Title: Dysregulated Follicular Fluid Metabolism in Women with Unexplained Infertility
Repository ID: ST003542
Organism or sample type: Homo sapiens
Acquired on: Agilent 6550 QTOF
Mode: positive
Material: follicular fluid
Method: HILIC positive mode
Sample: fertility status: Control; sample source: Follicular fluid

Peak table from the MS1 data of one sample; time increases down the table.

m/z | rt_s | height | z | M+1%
170.0903 | 960 | 1.6e3 | - | -
282.1486 | 960 | 1.5e3 | - | -
151.0861 | 960 | 1.5e3 | - | -
420.1935 | 960 | 1.2e3 | - | -
229.0974 | 960 | 1.2e3 | - | -
199.1484 | 963 | 1.6e3 | - | -
361.1544 | 963 | 1.5e3 | - | -
229.1526 | 963 | 1.4e3 | - | -
522.2575 | 963 | 1.4e3 | - | -
420.2288 | 963 | 1.3e3 | - | -
463.2347 | 963 | 1.2e3 | - | -
102.0534 | 963 | 1.2e3 | - | -
245.1291 | 969 | 2.0e3 | - | -
163.0415 | 969 | 1.9e3 | - | -
268.1568 | 969 | 1.8e3 | - | -
449.2489 | 969 | 1.5e3 | - | -
477.2794 | 969 | 1.2e3 | - | -
283.1636 | 972 | 3.4e3 | - | -
173.0758 | 972 | 2.1e3 | - | -
187.0860 | 972 | 1.5e3 | - | -
349.1575 | 972 | 1.3e3 | - | -
136.0111 | 977 | 2.0e3 | - | -
395.1950 | 977 | 1.9e3 | - | -
410.2112 | 977 | 1.8e3 | - | -
310.1632 | 977 | 1.8e3 | - | -
337.2122 | 977 | 1.8e3 | - | -
613.1537 | 977 | 1.8e3 | - | -
107.0489 | 977 | 1.3e3 | - | -
251.0733 | 980 | 3.9e3 | - | -
339.0313 | 980 | 3.6e3 | - | -
344.1643 | 980 | 2.8e3 | - | -
450.2684 | 980 | 1.2e3 | - | -
366.1659 | 985 | 1.0e4 | - | -
177.1365 | 985 | 1.8e3 | - | -
281.0289 | 985 | 1.7e3 | - | -
634.4467 | 989 | 1.0e4 | 1 | 43
590.4204 | 989 | 9.7e3 | 1 | 42
546.3946 | 989 | 9.0e3 | - | -
678.4723 | 989 | 8.9e3 | 1 | 42
722.4980 | 989 | 7.6e3 | 1 | 49
502.3690 | 989 | 6.5e3 | 1 | 34
766.5239 | 989 | 5.8e3 | 1 | 44
458.3429 | 989 | 4.3e3 | - | -
810.5493 | 989 | 4.3e3 | - | -
608.2662 | 989 | 4.2e3 | - | -
246.2403 | 989 | 3.1e3 | - | -
178.1207 | 989 | 3.1e3 | - | -
607.2590 | 989 | 2.9e3 | - | -
854.5754 | 989 | 2.4e3 | - | -
370.2057 | 989 | 2.4e3 | - | -
370.9806 | 989 | 2.1e3 | - | -
711.4988 | 993 | 1.2e4 | - | -
696.5188 | 993 | 1.2e4 | - | -
178.0753 | 993 | 1.1e4 | - | -
302.3022 | 993 | 9.9e3 | 1 | 24
608.4672 | 993 | 9.8e3 | - | -
330.3331 | 993 | 8.9e3 | - | -
365.2184 | 993 | 7.7e3 | - | -
230.2455 | 993 | 7.4e3 | - | -
168.9756 | 993 | 7.1e3 | - | -
258.2764 | 993 | 4.2e3 | - | -
402.3534 | 993 | 3.7e3 | - | -
286.2709 | 993 | 3.5e3 | - | -
152.0691 | 993 | 3.2e3 | - | -
530.3058 | 993 | 2.7e3 | - | -
339.1586 | 993 | 1.8e3 | - | -
703.5003 | 996 | 1.2e4 | - | -
568.4726 | 996 | 1.1e4 | - | -
326.3748 | 996 | 7.6e3 | - | -
358.3638 | 996 | 7.0e3 | - | -
345.1548 | 996 | 5.7e3 | - | -
601.3489 | 996 | 5.6e3 | - | -
430.3842 | 996 | 4.4e3 | - | -
284.3279 | 996 | 4.4e3 | - | -
286.3072 | 996 | 4.1e3 | - | -
324.3225 | 996 | 3.6e3 | - | -
344.3122 | 996 | 3.1e3 | - | -
143.0621 | 996 | 3.0e3 | - | -
355.3643 | 996 | 2.9e3 | - | -
113.1312 | 1000 | 9.7e3 | - | -
372.3432 | 1000 | 6.6e3 | - | -
312.3594 | 1000 | 5.6e3 | - | -
460.3287 | 1000 | 5.5e3 | - | -
121.0281 | 1000 | 5.3e3 | - | -
167.0320 | 1000 | 5.2e3 | - | -
308.9814 | 1000 | 3.1e3 | - | -
547.3980 | 1000 | 2.7e3 | - | -
417.1587 | 1003 | 4.8e3 | 1 | 45
340.3902 | 1003 | 3.7e3 | - | -
531.4021 | 1007 | 1.2e4 | - | -
521.3763 | 1007 | 9.5e3 | - | -
355.2807 | 1007 | 8.6e3 | - | -
164.9277 | 1007 | 6.3e3 | - | -
145.0954 | 1007 | 2.6e3 | - | -
233.0802 | 1007 | 2.0e3 | - | -
227.1192 | 1007 | 2.0e3 | - | -
453.2454 | 1007 | 1.9e3 | - | -
148.1105 | 1011 | 9.2e3 | - | -
415.1402 | 1011 | 6.2e3 | - | -
782.5615 | 1011 | 3.3e3 | - | -
